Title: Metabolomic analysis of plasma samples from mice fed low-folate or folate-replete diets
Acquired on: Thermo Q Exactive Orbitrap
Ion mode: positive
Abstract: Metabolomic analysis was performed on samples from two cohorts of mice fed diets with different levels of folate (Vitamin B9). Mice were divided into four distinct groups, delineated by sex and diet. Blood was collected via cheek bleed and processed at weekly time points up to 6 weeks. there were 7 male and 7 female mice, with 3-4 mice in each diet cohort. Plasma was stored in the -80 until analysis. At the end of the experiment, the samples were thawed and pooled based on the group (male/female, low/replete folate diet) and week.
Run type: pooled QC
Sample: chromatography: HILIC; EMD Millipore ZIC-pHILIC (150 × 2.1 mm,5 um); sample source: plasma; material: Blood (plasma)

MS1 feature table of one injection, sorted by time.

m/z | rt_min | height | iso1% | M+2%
847.073 | 11.94 | 1.7e5 | - | -
309.165 | 11.94 | 1.4e5 | - | -
172.153 | 12.00 | 9.5e4 | - | -
613.158 | 12.06 | 1.6e5 | - | -
147.113 | 12.08 | 2.8e5 | - | -
129.102 | 12.08 | 1.3e5 | - | -
755.687 | 12.10 | 2.0e5 | - | -
619.165 | 12.10 | 1.3e5 | - | -
149.060 | 12.10 | 9.1e4 | - | -
310.087 | 12.10 | 9.1e4 | - | -
156.138 | 12.12 | 7.7e4 | - | -
130.050 | 12.12 | 7.3e4 | - | -
190.050 | 12.12 | 7.3e4 | - | -
735.749 | 12.14 | 2.2e5 | - | -
231.124 | 12.14 | 1.1e5 | - | -
776.620 | 12.16 | 2.5e5 | - | -
125.107 | 12.16 | 1.3e5 | - | -
129.066 | 12.16 | 7.7e4 | - | -
400.887 | 12.18 | 1.2e5 | - | -
822.220 | 12.18 | 1.1e5 | - | -
175.119 | 12.18 | 9.4e4 | - | -
219.174 | 12.18 | 7.0e4 | - | -
175.144 | 12.22 | 1.6e5 | - | -
84.044 | 12.22 | 8.3e4 | - | -
821.649 | 12.24 | 1.0e5 | - | -
776.483 | 12.28 | 2.2e5 | - | -
180.894 | 12.28 | 1.3e5 | - | -
171.138 | 12.28 | 1.1e5 | - | -
144.066 | 12.28 | 9.5e4 | - | -
120.066 | 12.28 | 8.9e4 | - | -
199.169 | 12.28 | 8.6e4 | - | -
755.659 | 12.30 | 2.9e5 | - | -
212.177 | 12.30 | 2.0e5 | - | -
149.060 | 12.30 | 9.7e4 | - | -
136.062 | 12.30 | 8.7e4 | - | -
147.076 | 12.30 | 8.1e4 | - | -
202.997 | 12.32 | 1.3e5 | - | -
212.112 | 12.32 | 1.1e5 | - | -
126.074 | 12.32 | 1.0e5 | - | -
190.050 | 12.32 | 8.8e4 | - | -
212.014 | 12.34 | 2.0e5 | - | -
354.026 | 12.34 | 1.9e5 | - | -
212.081 | 12.34 | 1.8e5 | - | -
220.916 | 12.34 | 1.4e5 | - | -
616.175 | 12.34 | 1.3e5 | - | -
158.912 | 12.34 | 1.0e5 | - | -
219.174 | 12.34 | 7.4e4 | - | -
368.049 | 12.36 | 3.0e5 | - | -
290.072 | 12.36 | 1.5e5 | - | -
278.862 | 12.36 | 1.5e5 | - | -
142.086 | 12.36 | 1.2e5 | - | -
423.182 | 12.36 | 8.8e4 | - | -
384.221 | 12.36 | 8.7e4 | - | -
240.142 | 12.36 | 8.0e4 | - | -
212.177 | 12.38 | 1.9e5 | - | -
284.869 | 12.38 | 1.7e5 | - | -
137.983 | 12.38 | 1.5e5 | - | -
382.836 | 12.38 | 1.1e5 | - | -
244.024 | 12.38 | 1.0e5 | - | -
224.979 | 12.38 | 9.5e4 | - | -
163.075 | 12.38 | 8.3e4 | - | -
428.275 | 12.42 | 9.2e4 | - | -
776.596 | 12.43 | 2.0e5 | - | -
154.086 | 12.43 | 7.4e4 | - | -
261.121 | 12.47 | 1.5e5 | - | -
129.066 | 12.47 | 8.9e4 | - | -
274.932 | 12.51 | 9.9e4 | - | -
236.998 | 12.53 | 1.7e5 | - | -
212.081 | 12.53 | 1.3e5 | - | -
290.087 | 12.53 | 8.1e4 | - | -
208.191 | 12.53 | 7.3e4 | - | -
256.030 | 12.55 | 7.0e4 | - | -
248.170 | 12.61 | 3.1e5 | - | -
70.065 | 12.61 | 1.6e5 | - | -
164.067 | 12.61 | 1.3e5 | - | -
344.185 | 12.61 | 1.1e5 | - | -
177.061 | 12.61 | 7.1e4 | - | -
119.090 | 12.63 | 7.6e4 | - | -
189.149 | 12.63 | 5.8e4 | - | -
220.925 | 12.65 | 7.7e4 | - | -
142.948 | 12.69 | 8.5e4 | - | -
129.066 | 12.69 | 8.4e4 | - | -
189.135 | 12.71 | 2.9e5 | - | -
147.076 | 12.73 | 8.6e4 | - | -
219.195 | 12.73 | 8.5e4 | - | -
142.098 | 12.73 | 7.6e4 | - | -
434.334 | 12.73 | 7.6e4 | - | -
82.014 | 12.73 | 7.4e4 | - | -
193.159 | 12.75 | 6.3e4 | - | -
212.013 | 12.77 | 1.3e5 | - | -
109.076 | 12.77 | 8.3e4 | - | -
126.074 | 12.79 | 9.5e4 | - | -
277.199 | 12.79 | 8.9e4 | - | -
128.071 | 12.79 | 7.4e4 | - | -
137.071 | 12.81 | 3.1e5 | - | -
212.081 | 12.81 | 1.1e5 | - | -
126.066 | 12.81 | 9.3e4 | - | -
144.102 | 12.81 | 7.3e4 | - | -
158.081 | 12.81 | 7.0e4 | - | -
213.123 | 12.81 | 6.7e4 | - | -
231.143 | 12.85 | 7.5e4 | - | -
211.169 | 12.85 | 6.3e4 | - | -
318.938 | 12.85 | 5.7e4 | - | -
110.071 | 12.87 | 7.1e4 | - | -
240.142 | 12.87 | 7.0e4 | - | -
206.140 | 12.89 | 1.0e5 | - | -
160.097 | 12.89 | 7.2e4 | - | -
474.893 | 12.89 | 6.7e4 | - | -
173.137 | 12.92 | 9.0e4 | - | -
105.954 | 12.94 | 9.8e4 | - | -
170.118 | 12.94 | 7.3e4 | - | -
203.223 | 12.96 | 1.6e5 | - | -
798.781 | 12.96 | 1.4e5 | - | -
372.216 | 12.96 | 1.3e5 | - | -
252.049 | 12.98 | 1.7e5 | - | -
406.202 | 12.98 | 7.6e4 | - | -
157.084 | 12.98 | 7.3e4 | - | -
140.082 | 12.98 | 6.3e4 | - | -
423.182 | 12.98 | 6.0e4 | - | -
162.132 | 13.00 | 1.5e5 | - | -
212.127 | 13.00 | 6.8e4 | - | -
151.097 | 13.00 | 6.3e4 | - | -
236.073 | 13.02 | 2.6e5 | - | -
212.082 | 13.02 | 1.1e5 | - | -
146.165 | 13.04 | 5.9e4 | - | -
290.905 | 13.04 | 5.5e4 | - | -
129.066 | 13.06 | 9.3e4 | - | -
231.143 | 13.06 | 7.4e4 | - | -
172.097 | 13.06 | 6.5e4 | - | -
147.984 | 13.06 | 6.0e4 | - | -
405.199 | 13.08 | 2.8e5 | - | -
193.095 | 13.08 | 2.4e5 | - | -
798.753 | 13.10 | 8.8e4 | - | -
99.055 | 13.10 | 6.4e4 | - | -
166.123 | 13.10 | 5.1e4 | - | -
178.123 | 13.12 | 8.0e4 | - | -
190.107 | 13.12 | 5.6e4 | - | -
445.164 | 13.14 | 1.6e5 | - | -
274.932 | 13.14 | 1.5e5 | - | -
352.909 | 13.14 | 1.2e5 | - | -
139.018 | 13.14 | 9.2e4 | - | -
218.936 | 13.14 | 8.9e4 | - | -
237.196 | 13.14 | 6.0e4 | - | -
421.173 | 13.14 | 6.0e4 | - | -
121.028 | 13.14 | 5.3e4 | - | -
135.107 | 13.14 | 5.0e4 | - | -
209.069 | 13.16 | 7.7e4 | - | -
137.096 | 13.16 | 6.7e4 | - | -
140.082 | 13.16 | 6.6e4 | - | -
420.332 | 13.16 | 6.5e4 | - | -
158.081 | 13.16 | 6.4e4 | - | -
136.076 | 13.16 | 5.7e4 | - | -
251.047 | 13.16 | 5.5e4 | - | -
154.123 | 13.16 | 5.3e4 | - | -
180.102 | 13.16 | 5.2e4 | - | -
198.113 | 13.18 | 4.9e4 | - | -
127.050 | 13.18 | 4.5e4 | - | -
212.015 | 13.20 | 1.2e5 | - | -
248.164 | 13.20 | 6.3e4 | - | -
143.082 | 13.22 | 6.3e4 | - | -
413.265 | 13.22 | 5.5e4 | - | -
213.113 | 13.22 | 5.3e4 | - | -
135.096 | 13.22 | 5.3e4 | - | -
776.512 | 13.26 | 1.2e5 | - | -
212.112 | 13.26 | 6.7e4 | - | -
252.997 | 13.26 | 6.2e4 | - | -
504.861 | 13.26 | 4.9e4 | - | -
422.869 | 13.26 | 4.6e4 | - | -
401.247 | 13.26 | 3.7e4 | - | -
228.232 | 13.28 | 4.8e4 | - | -
441.297 | 13.28 | 4.3e4 | - | -
71.086 | 13.30 | 4.2e4 | - | -
158.118 | 13.32 | 4.2e4 | - | -
616.175 | 13.32 | 3.8e4 | - | -
304.899 | 13.34 | 1.6e5 | - | -
249.185 | 13.34 | 6.1e4 | - | -
162.985 | 13.34 | 4.1e4 | - | -
156.102 | 13.34 | 3.7e4 | - | -
151.112 | 13.36 | 5.6e4 | - | -
274.944 | 13.38 | 3.9e4 | - | -
123.117 | 13.38 | 3.9e4 | - | -
208.155 | 13.40 | 5.2e4 | - | -
226.107 | 13.40 | 4.1e4 | - | -
308.091 | 13.42 | 7.8e4 | - | -
167.082 | 13.42 | 4.4e4 | - | -
171.100 | 13.42 | 4.1e4 | - | -
159.113 | 13.42 | 3.8e4 | - | -
81.045 | 13.44 | 4.2e4 | - | -
353.207 | 13.46 | 5.8e4 | - | -
393.290 | 13.46 | 5.6e4 | - | -
212.164 | 13.46 | 4.4e4 | - | -
366.210 | 13.46 | 4.4e4 | - | -
133.101 | 13.46 | 4.2e4 | - | -
422.869 | 13.46 | 3.9e4 | - | -
233.968 | 13.46 | 3.9e4 | - | -
130.049 | 13.46 | 3.9e4 | - | -
135.107 | 13.52 | 5.1e4 | - | -
141.051 | 13.54 | 7.8e4 | - | -
179.064 | 13.54 | 4.2e4 | - | -
210.109 | 13.56 | 6.5e4 | - | -
147.118 | 13.58 | 5.2e4 | - | -
130.091 | 13.58 | 4.7e4 | - | -
226.086 | 13.60 | 5.7e4 | - | -
167.107 | 13.60 | 4.9e4 | - | -
249.067 | 13.62 | 5.5e4 | - | -
225.052 | 13.62 | 5.1e4 | - | -
297.041 | 13.62 | 4.7e4 | - | -
118.094 | 13.62 | 4.2e4 | - | -
150.121 | 13.62 | 3.9e4 | - | -
231.069 | 13.64 | 1.4e5 | - | -
402.164 | 13.64 | 4.9e4 | - | -
199.091 | 13.64 | 4.7e4 | - | -
129.102 | 13.66 | 2.9e5 | - | -
359.164 | 13.66 | 5.4e4 | - | -
363.046 | 13.68 | 7.8e4 | - | -
177.109 | 13.68 | 4.7e4 | - | -
209.075 | 13.70 | 1.3e5 | - | -
147.107 | 13.70 | 5.8e4 | - | -
207.051 | 13.70 | 4.9e4 | - | -
251.135 | 13.70 | 4.7e4 | - | -
169.122 | 13.70 | 3.9e4 | - | -
148.110 | 13.73 | 6.7e4 | - | -
102.091 | 13.73 | 6.2e4 | - | -
267.113 | 13.73 | 3.8e4 | - | -
358.200 | 13.75 | 2.1e5 | - | -
421.321 | 13.75 | 4.8e4 | - | -
90.095 | 13.79 | 4.6e4 | - | -
303.903 | 13.79 | 3.9e4 | - | -
136.950 | 13.81 | 3.8e4 | - | -
536.166 | 13.83 | 3.9e4 | - | -
212.127 | 13.85 | 6.2e4 | - | -
220.182 | 13.85 | 5.2e4 | - | -
378.902 | 13.85 | 4.4e4 | - | -
231.143 | 13.87 | 4.6e4 | - | -
272.150 | 13.87 | 3.9e4 | - | -
212.013 | 13.89 | 1.0e5 | - | -
97.040 | 13.89 | 5.4e4 | - | -
121.028 | 13.89 | 5.2e4 | - | -
160.097 | 13.89 | 4.0e4 | - | -
213.160 | 13.91 | 6.7e4 | - | -
371.315 | 13.91 | 6.2e4 | - | -
183.102 | 13.91 | 5.1e4 | - | -
803.407 | 13.93 | 1.4e5 | - | -
126.091 | 13.93 | 4.8e4 | - | -
975.350 | 13.95 | 9.9e4 | - | -
80.049 | 13.95 | 7.7e4 | - | -
853.429 | 13.95 | 6.8e4 | - | -
803.348 | 13.97 | 1.9e5 | - | -
233.968 | 13.97 | 4.7e4 | - | -
803.290 | 13.99 | 2.1e5 | - | -
803.230 | 13.99 | 1.6e5 | - | -
910.529 | 13.99 | 1.5e5 | - | -
853.559 | 13.99 | 1.3e5 | - | -
212.081 | 13.99 | 9.7e4 | - | -
474.893 | 13.99 | 6.4e4 | - | -
153.091 | 13.99 | 4.8e4 | - | -
853.493 | 14.01 | 1.9e5 | - | -
853.620 | 14.01 | 1.1e5 | - | -
195.123 | 14.01 | 7.1e4 | - | -
910.460 | 14.03 | 1.1e5 | - | -
910.394 | 14.03 | 8.8e4 | - | -
115.075 | 14.03 | 5.3e4 | - | -
422.868 | 14.03 | 4.9e4 | - | -
212.178 | 14.05 | 1.1e5 | - | -
853.367 | 14.05 | 1.1e5 | - | -
910.193 | 14.05 | 9.5e4 | - | -
803.170 | 14.05 | 9.1e4 | - | -
105.954 | 14.05 | 5.7e4 | - | -
331.002 | 14.07 | 8.6e4 | - | -
130.032 | 14.07 | 4.5e4 | - | -
910.596 | 14.09 | 1.3e5 | - | -
87.044 | 14.09 | 5.9e4 | - | -
452.321 | 14.09 | 4.8e4 | - | -
378.902 | 14.09 | 4.7e4 | - | -
300.885 | 14.11 | 5.5e4 | - | -
910.325 | 14.13 | 1.1e5 | - | -
70.065 | 14.15 | 1.8e5 | - | -
462.146 | 14.15 | 6.8e4 | - | -
249.185 | 14.15 | 6.3e4 | - | -
219.083 | 14.17 | 1.5e5 | - | -
251.000 | 14.17 | 6.7e4 | - | -
193.159 | 14.19 | 6.4e4 | - | -
197.101 | 14.21 | 2.5e5 | - | -
175.057 | 14.21 | 1.5e5 | - | -
138.105 | 14.21 | 9.8e4 | - | -
275.091 | 14.21 | 5.9e4 | - | -
179.091 | 14.21 | 5.7e4 | - | -
237.196 | 14.21 | 4.9e4 | - | -
159.096 | 14.21 | 4.7e4 | - | -
175.129 | 14.23 | 1.2e5 | - | -
910.262 | 14.23 | 1.2e5 | - | -
157.108 | 14.23 | 9.5e4 | - | -
126.066 | 14.23 | 6.5e4 | - | -
313.983 | 14.23 | 6.5e4 | - | -
253.096 | 14.23 | 6.4e4 | - | -
175.113 | 14.25 | 2.9e5 | - | -
184.130 | 14.25 | 1.0e5 | - | -
396.214 | 14.25 | 7.2e4 | - | -
116.071 | 14.27 | 3.1e5 | - | -
251.047 | 14.27 | 6.3e4 | - | -
135.107 | 14.27 | 5.7e4 | - | -
167.034 | 14.29 | 6.5e4 | - | -
421.321 | 14.29 | 4.9e4 | - | -
400.887 | 14.31 | 1.3e5 | - | -
167.104 | 14.31 | 9.1e4 | - | -
228.232 | 14.31 | 5.3e4 | - | -
102.091 | 14.31 | 4.7e4 | - | -
452.321 | 14.33 | 4.2e4 | - | -
395.919 | 14.35 | 4.2e4 | - | -
179.064 | 14.37 | 4.4e4 | - | -
97.040 | 14.39 | 6.5e4 | - | -
140.959 | 14.39 | 4.8e4 | - | -
105.954 | 14.41 | 6.4e4 | - | -
81.045 | 14.41 | 4.1e4 | - | -
136.950 | 14.43 | 4.6e4 | - | -
382.876 | 14.45 | 1.6e5 | - | -
212.128 | 14.45 | 6.1e4 | - | -
74.068 | 14.45 | 5.4e4 | - | -
212.081 | 14.47 | 1.0e5 | - | -
163.133 | 14.47 | 1.0e5 | - | -
190.107 | 14.47 | 4.3e4 | - | -
167.107 | 14.47 | 4.1e4 | - | -
99.055 | 14.47 | 3.9e4 | - | -
212.179 | 14.49 | 8.1e4 | - | -
160.097 | 14.49 | 5.4e4 | - | -
404.858 | 14.51 | 6.3e4 | - | -
422.869 | 14.55 | 5.7e4 | - | -
162.076 | 14.57 | 6.3e4 | - | -
118.094 | 14.57 | 4.8e4 | - | -
353.207 | 14.59 | 6.3e4 | - | -
206.140 | 14.59 | 5.5e4 | - | -
164.930 | 14.59 | 5.0e4 | - | -
189.135 | 14.61 | 3.0e5 | - | -
219.195 | 14.61 | 9.0e4 | - | -
198.112 | 14.61 | 5.7e4 | - | -
208.154 | 14.61 | 5.4e4 | - | -
395.919 | 14.61 | 4.4e4 | - | -
673.229 | 14.63 | 1.9e5 | - | -
141.051 | 14.68 | 7.5e4 | - | -
192.131 | 14.68 | 5.7e4 | - | -
166.123 | 14.68 | 5.3e4 | - | -
220.925 | 14.68 | 4.2e4 | - | -
138.055 | 14.70 | 1.5e5 | - | -
126.055 | 14.70 | 6.2e4 | - | -
229.199 | 14.70 | 4.2e4 | - | -
220.182 | 14.70 | 3.9e4 | - | -
236.081 | 14.72 | 4.1e4 | - | -
80.049 | 14.74 | 5.9e4 | - | -
151.097 | 14.76 | 6.0e4 | - | -
158.118 | 14.76 | 4.9e4 | - | -
136.076 | 14.78 | 7.4e4 | - | -
166.975 | 14.80 | 7.0e4 | - | -
212.112 | 14.80 | 6.5e4 | - | -
142.948 | 14.80 | 5.4e4 | - | -
140.082 | 14.80 | 4.7e4 | - | -
371.315 | 14.82 | 5.2e4 | - | -
212.013 | 14.84 | 1.2e5 | - | -
212.179 | 14.84 | 8.5e4 | - | -
290.087 | 14.86 | 7.9e4 | - | -
122.006 | 14.86 | 5.1e4 | - | -
115.075 | 14.86 | 4.7e4 | - | -
142.098 | 14.86 | 4.6e4 | - | -
160.097 | 14.88 | 6.5e4 | - | -
154.123 | 14.88 | 4.5e4 | - | -
674.230 | 14.90 | 8.2e4 | - | -
143.082 | 14.90 | 5.3e4 | - | -
100.024 | 14.90 | 4.7e4 | - | -
322.910 | 14.92 | 1.1e5 | - | -
211.169 | 14.94 | 5.1e4 | - | -
274.057 | 14.94 | 4.0e4 | - | -
393.290 | 14.96 | 6.4e4 | - | -
151.112 | 14.96 | 6.3e4 | - | -
135.096 | 14.96 | 5.7e4 | - | -
274.944 | 14.96 | 5.5e4 | - | -
257.968 | 14.96 | 4.3e4 | - | -
344.892 | 14.96 | 3.9e4 | - | -
236.081 | 14.98 | 5.2e4 | - | -
353.207 | 15.00 | 5.4e4 | - | -
213.113 | 15.00 | 4.6e4 | - | -
147.076 | 15.02 | 5.5e4 | - | -
126.055 | 15.02 | 5.1e4 | - | -
110.071 | 15.04 | 5.5e4 | - | -
121.028 | 15.06 | 5.9e4 | - | -
422.869 | 15.08 | 4.8e4 | - | -
168.946 | 15.12 | 4.8e4 | - | -
124.039 | 15.12 | 3.9e4 | - | -
133.097 | 15.14 | 6.6e4 | - | -
82.014 | 15.16 | 7.3e4 | - | -
162.076 | 15.18 | 5.5e4 | - | -
371.315 | 15.18 | 4.6e4 | - | -
396.915 | 15.20 | 1.9e5 | - | -
231.143 | 15.22 | 5.7e4 | - | -
87.044 | 15.22 | 5.6e4 | - | -
136.950 | 15.22 | 5.1e4 | - | -
563.996 | 15.22 | 5.0e4 | - | -
96.064 | 15.24 | 6.3e4 | - | -
127.050 | 15.24 | 5.7e4 | - | -
428.275 | 15.24 | 5.2e4 | - | -
137.106 | 15.24 | 4.7e4 | - | -
90.063 | 15.24 | 4.6e4 | - | -
